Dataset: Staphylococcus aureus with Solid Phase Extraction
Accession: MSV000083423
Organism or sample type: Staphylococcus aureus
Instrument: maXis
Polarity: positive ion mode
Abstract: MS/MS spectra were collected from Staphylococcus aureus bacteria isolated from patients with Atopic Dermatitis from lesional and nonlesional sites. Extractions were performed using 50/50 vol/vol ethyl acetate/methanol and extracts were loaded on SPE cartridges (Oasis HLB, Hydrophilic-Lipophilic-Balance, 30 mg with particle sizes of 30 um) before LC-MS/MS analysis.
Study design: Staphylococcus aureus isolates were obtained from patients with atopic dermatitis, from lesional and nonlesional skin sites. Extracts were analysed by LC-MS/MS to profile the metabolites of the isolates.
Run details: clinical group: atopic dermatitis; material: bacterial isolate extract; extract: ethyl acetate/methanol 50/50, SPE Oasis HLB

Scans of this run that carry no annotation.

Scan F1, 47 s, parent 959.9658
359.9171 (14), 373.9341 (19), 416.9326 (15), 521.2134 (17), 917.6268 (13), 921.9962 (15), 957.9135 (14), 957.9594 (20), 958.0076 (32), 959.9750 (100)

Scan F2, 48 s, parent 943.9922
267.0624 (5), 285.9165 (11), 343.9235 (5), 364.4249 (7), 389.9993 (6), 539.9885 (5), 578.1207 (8), 760.1022 (8), 906.1290 (5), 943.9871 (100)

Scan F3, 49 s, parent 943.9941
267.0761 (4), 389.1415 (5), 432.0457 (5), 469.1180 (5), 565.9722 (3), 659.0966 (5), 687.7897 (3), 866.6637 (4), 901.9986 (3), 943.9868 (100)

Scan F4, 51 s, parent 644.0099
269.7025 (5), 349.2382 (16), 449.9559 (10), 540.9472 (16), 550.9105 (31), 587.1714 (13), 599.7279 (8), 644.0089 (100)

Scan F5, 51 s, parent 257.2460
84.0822 (21), 97.0676 (17), 101.0618 (16), 103.0785 (13), 111.1146 (18), 117.0885 (15), 235.9988 (22), 257.2453 (100)

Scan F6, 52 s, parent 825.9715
245.8614 (8), 245.8875 (11), 247.8918 (8), 263.9032 (13), 348.9697 (8), 469.9297 (15), 581.9274 (11), 622.0311 (18), 693.9450 (14), 825.9668 (100)

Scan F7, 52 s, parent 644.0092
250.9703 (11), 261.0535 (8), 360.9503 (9), 371.0902 (6), 413.9185 (10), 441.9959 (4), 473.0073 (9), 564.6700 (7), 644.0120 (100)

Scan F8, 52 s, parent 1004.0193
298.1065 (8), 320.9218 (11), 457.8888 (6), 621.9237 (6), 854.2484 (6), 923.0090 (7), 943.9962 (100), 944.1456 (7), 944.9958 (33), 945.7659 (6)

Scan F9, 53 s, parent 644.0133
331.9976 (7), 333.1451 (8), 365.2609 (10), 373.1242 (9), 395.1954 (8), 462.2186 (5), 464.9152 (11), 527.7726 (10), 644.0107 (100)

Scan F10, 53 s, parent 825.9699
245.8889 (8), 264.8865 (8), 339.8930 (7), 469.9317 (9), 561.9493 (9), 565.9655 (8), 581.9350 (17), 584.9053 (7), 693.9554 (8), 825.9662 (100)

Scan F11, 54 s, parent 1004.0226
196.9901 (6), 295.0683 (6), 381.1075 (8), 489.9183 (7), 509.8904 (12), 619.7567 (7), 632.8162 (10), 944.0043 (100), 944.0856 (7), 944.9594 (12)

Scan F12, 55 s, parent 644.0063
316.8508 (18), 337.0252 (15), 431.1307 (11), 644.0129 (100)

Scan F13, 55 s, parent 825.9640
229.9179 (10), 245.8970 (15), 339.9224 (8), 357.8946 (11), 491.8851 (10), 581.9338 (16), 622.0568 (11), 693.9662 (12), 695.9332 (9), 825.9738 (100)

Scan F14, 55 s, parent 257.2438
85.0986 (64), 103.0768 (100), 159.1335 (65), 197.1265 (47), 242.0418 (45)

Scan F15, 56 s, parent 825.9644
205.1013 (9), 236.9579 (13), 254.9268 (8), 265.9050 (8), 355.9079 (8), 449.9385 (8), 469.0182 (9), 581.9276 (13), 583.9144 (11), 825.9692 (100)

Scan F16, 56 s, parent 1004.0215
84.0749 (9), 298.1074 (7), 329.0809 (4), 529.1756 (6), 655.2520 (5), 843.9981 (5), 943.8407 (12), 943.9959 (100), 945.0012 (17), 945.9958 (5)

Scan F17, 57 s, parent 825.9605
243.8929 (9), 264.8863 (9), 358.8856 (10), 359.9029 (9), 378.8875 (9), 469.9152 (14), 546.4808 (9), 581.9388 (19), 622.0214 (16), 825.9626 (100)

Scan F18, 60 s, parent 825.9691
245.8850 (20), 247.8870 (10), 337.8967 (11), 339.8838 (10), 469.9232 (10), 580.9420 (9), 583.9198 (9), 622.0381 (7), 823.0083 (7), 825.9698 (100)

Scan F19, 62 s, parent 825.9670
188.0585 (6), 205.0960 (6), 266.8754 (10), 337.8952 (7), 355.9044 (7), 358.9059 (7), 622.0303 (12), 693.9569 (6), 695.9253 (9), 825.9583 (100)

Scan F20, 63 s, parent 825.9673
205.1019 (10), 227.9121 (9), 254.9165 (9), 256.9057 (8), 449.9163 (11), 533.0710 (9), 581.9249 (23), 622.0288 (16), 693.9385 (8), 825.9710 (100)

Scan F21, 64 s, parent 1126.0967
159.0886 (14), 188.0698 (100), 205.0941 (93), 206.1020 (47), 209.0832 (14), 480.0077 (14), 774.8126 (15), 922.0018 (58), 924.0062 (17), 943.9915 (18)

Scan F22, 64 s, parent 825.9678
205.0866 (14), 252.9261 (7), 252.9767 (8), 263.9035 (7), 299.9286 (8), 379.9041 (7), 581.9412 (8), 583.9329 (7), 622.0428 (7), 825.9649 (100)

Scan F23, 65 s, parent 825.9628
188.0736 (15), 205.0968 (13), 245.8894 (21), 467.9400 (10), 469.9011 (11), 581.9266 (15), 583.9324 (10), 622.0243 (13), 693.9432 (10), 825.9667 (100)

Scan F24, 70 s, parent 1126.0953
159.0874 (6), 188.0689 (50), 189.0756 (6), 195.0974 (7), 205.0970 (100), 206.0979 (10), 207.1017 (14), 283.1051 (5), 922.0088 (31), 923.0291 (11)

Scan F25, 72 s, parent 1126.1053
171.0600 (9), 188.0688 (56), 205.0969 (100), 206.0720 (6), 206.0995 (18), 208.0491 (9), 677.9670 (8), 812.2032 (6), 922.0143 (52), 923.0144 (10)

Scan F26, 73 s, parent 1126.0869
188.0667 (31), 203.0473 (6), 205.0972 (100), 206.0973 (9), 342.8601 (5), 342.9179 (4), 452.9476 (5), 453.1001 (4), 922.0167 (39), 923.0167 (5)

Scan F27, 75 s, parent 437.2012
203.1024 (100), 208.1229 (19), 208.8654 (16), 235.1027 (24), 239.0812 (16), 309.1496 (13), 322.0890 (19), 349.1521 (7)

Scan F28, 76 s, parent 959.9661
249.0559 (11), 259.9281 (10), 283.1150 (9), 480.4359 (14), 566.9471 (9), 702.3810 (11), 711.9559 (16), 747.3995 (11), 957.9792 (21), 959.9685 (100)

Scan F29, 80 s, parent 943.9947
227.0831 (7), 338.1154 (5), 486.7540 (9), 504.9318 (6), 509.2776 (5), 551.0623 (7), 649.8922 (5), 657.9609 (6), 872.0581 (8), 943.9910 (100)

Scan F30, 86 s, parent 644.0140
258.8746 (12), 360.1371 (11), 413.0607 (6), 521.0641 (11), 644.0065 (100)

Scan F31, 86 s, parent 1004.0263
321.9300 (6), 390.9825 (8), 565.9959 (9), 653.8159 (12), 677.9722 (8), 922.9932 (9), 943.9985 (100), 944.9998 (59), 945.9667 (6), 1001.9785 (6)

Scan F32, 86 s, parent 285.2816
85.1006 (17), 104.0771 (11), 116.0705 (16), 123.1129 (11), 126.0940 (17), 212.1200 (14), 216.2038 (12), 223.2423 (19), 283.1380 (14), 285.2792 (100)

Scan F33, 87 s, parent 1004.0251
216.0058 (7), 283.0916 (7), 651.7464 (6), 698.5269 (7), 790.2271 (6), 811.0162 (8), 943.5941 (6), 943.9939 (100), 944.9040 (6), 944.9853 (20)

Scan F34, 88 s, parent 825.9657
259.9448 (8), 297.9276 (8), 337.9018 (9), 357.9080 (7), 357.9496 (8), 358.8792 (11), 470.9062 (8), 581.9392 (9), 823.0262 (8), 825.9622 (100)

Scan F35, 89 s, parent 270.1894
124.9316 (23), 163.1429 (24), 191.0689 (22), 192.0614 (18), 209.1532 (16), 211.1534 (20), 212.0645 (21), 212.1450 (15), 253.1718 (31), 270.1875 (100)

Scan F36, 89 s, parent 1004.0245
305.0834 (4), 350.9463 (5), 385.1773 (4), 456.7559 (5), 464.5126 (4), 790.9982 (5), 943.9095 (11), 943.9887 (100), 945.0065 (15), 947.0250 (4)

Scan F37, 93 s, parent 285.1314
85.0954 (16), 103.0736 (55), 212.1242 (52), 231.1051 (60), 257.1413 (100), 258.1418 (39), 263.9054 (45), 283.0970 (17), 283.2628 (32)

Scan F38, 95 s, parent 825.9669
243.9026 (8), 245.8910 (11), 263.9011 (22), 299.9373 (12), 303.9464 (9), 351.0078 (10), 449.8489 (10), 581.9315 (14), 583.9138 (8), 825.9689 (100)

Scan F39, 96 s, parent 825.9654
263.9034 (10), 274.9371 (9), 311.8572 (9), 353.0092 (12), 469.8876 (10), 469.9202 (7), 515.2302 (9), 579.9453 (9), 581.9499 (11), 825.9631 (100)

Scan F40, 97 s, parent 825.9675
234.9261 (4), 245.8848 (7), 247.8768 (5), 263.9058 (6), 299.9197 (5), 337.8977 (6), 448.9490 (4), 581.9336 (6), 693.9443 (4), 825.9656 (100)

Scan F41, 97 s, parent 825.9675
245.8865 (8), 245.9326 (8), 247.8940 (9), 263.8996 (17), 266.8822 (12), 337.9014 (8), 341.9283 (8), 581.9398 (20), 694.9385 (13), 825.9665 (100)

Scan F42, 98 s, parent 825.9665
247.8808 (7), 250.9086 (4), 252.9427 (4), 266.8751 (5), 273.9127 (5), 335.8937 (7), 379.0999 (4), 582.9307 (4), 693.9361 (9), 825.9708 (100)

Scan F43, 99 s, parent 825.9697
245.8893 (14), 260.0935 (7), 337.8945 (6), 337.9181 (5), 338.9482 (6), 345.0359 (6), 383.1483 (8), 449.9089 (7), 823.0043 (6), 825.9730 (100)

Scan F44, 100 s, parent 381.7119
91.0525 (23), 136.0735 (42), 137.0760 (36), 181.0980 (100), 183.1046 (20), 215.1503 (23), 257.1480 (20), 266.9752 (22), 292.1218 (52), 298.1358 (22)

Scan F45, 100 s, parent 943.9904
124.0389 (4), 143.0551 (5), 451.9950 (6), 565.1003 (4), 566.9568 (3), 769.9694 (3), 785.9359 (5), 849.0878 (5), 881.9829 (3), 943.9914 (100)

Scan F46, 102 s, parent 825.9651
248.8861 (8), 254.9263 (7), 264.8855 (7), 299.9290 (8), 337.8987 (7), 470.8944 (16), 561.9246 (7), 581.9223 (7), 693.9326 (14), 825.9675 (100)

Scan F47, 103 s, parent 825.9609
245.8892 (6), 253.8913 (6), 265.9000 (6), 299.9333 (5), 337.8927 (5), 452.7194 (5), 469.9250 (6), 563.9166 (6), 581.9474 (7), 825.9669 (100)

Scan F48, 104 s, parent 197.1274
167.9819 (17), 197.1263 (100)

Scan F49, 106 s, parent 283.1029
83.0876 (100), 139.1027 (58), 157.1244 (82), 191.1725 (82), 224.0307 (64), 241.0617 (53), 247.2408 (59), 261.9103 (66), 265.2411 (92), 265.2659 (53)

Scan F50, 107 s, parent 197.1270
100.0715 (9), 139.0742 (7), 152.0777 (9), 169.1375 (16), 197.1242 (100)

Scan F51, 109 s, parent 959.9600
283.1045 (14), 351.8038 (20), 443.0101 (21), 803.9623 (26), 828.0129 (18), 843.9768 (19), 901.9854 (14), 957.9966 (50), 958.0533 (29), 959.9722 (100)

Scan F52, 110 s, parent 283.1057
120.0828 (13), 153.1494 (11), 167.1488 (18), 186.8264 (9), 200.1770 (11), 222.9763 (12), 223.0921 (10), 246.2303 (12), 247.2395 (9), 283.1081 (100)

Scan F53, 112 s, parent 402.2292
140.0608 (46), 164.9613 (38), 187.0685 (31), 270.1778 (100), 283.1571 (30), 290.1486 (38), 301.0830 (33), 346.2156 (29), 385.1802 (36), 385.2121 (57)

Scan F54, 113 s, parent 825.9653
245.8940 (13), 247.8473 (8), 261.9068 (8), 313.1766 (8), 469.9171 (8), 470.9516 (8), 581.9252 (10), 693.9504 (13), 823.0754 (7), 825.9720 (100)

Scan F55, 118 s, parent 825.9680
204.9904 (11), 232.8966 (12), 266.9011 (14), 268.8555 (14), 357.9049 (13), 427.9128 (11), 579.3284 (10), 581.9255 (13), 693.9459 (24), 825.9700 (100)

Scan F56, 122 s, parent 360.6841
83.0601 (43), 94.0685 (56), 110.0653 (40), 116.0670 (100), 129.0913 (58), 235.1221 (63), 244.1234 (56), 251.1508 (46), 333.0503 (51), 337.1472 (47)

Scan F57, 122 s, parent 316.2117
91.0539 (22), 129.1015 (39), 130.0446 (36), 136.0760 (99), 181.0970 (30), 197.1271 (24), 216.1312 (52), 227.0992 (28), 244.1340 (100), 295.1664 (35)

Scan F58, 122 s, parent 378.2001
116.0694 (100), 136.0792 (20), 169.1354 (20), 235.0701 (19), 235.1458 (41), 245.0757 (16), 263.1412 (68), 264.1458 (17), 315.0643 (24), 378.2013 (17)

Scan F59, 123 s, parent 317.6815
129.1042 (62), 136.0757 (100), 173.1280 (49), 227.0951 (31), 244.1289 (85), 244.1731 (37), 255.1185 (28), 275.1432 (31), 292.1629 (34), 300.1711 (34)

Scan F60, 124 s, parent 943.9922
177.0348 (11), 274.9849 (9), 312.0949 (15), 453.9528 (8), 480.4765 (9), 566.9690 (8), 615.0704 (9), 678.9871 (9), 679.8938 (8), 943.9896 (100)
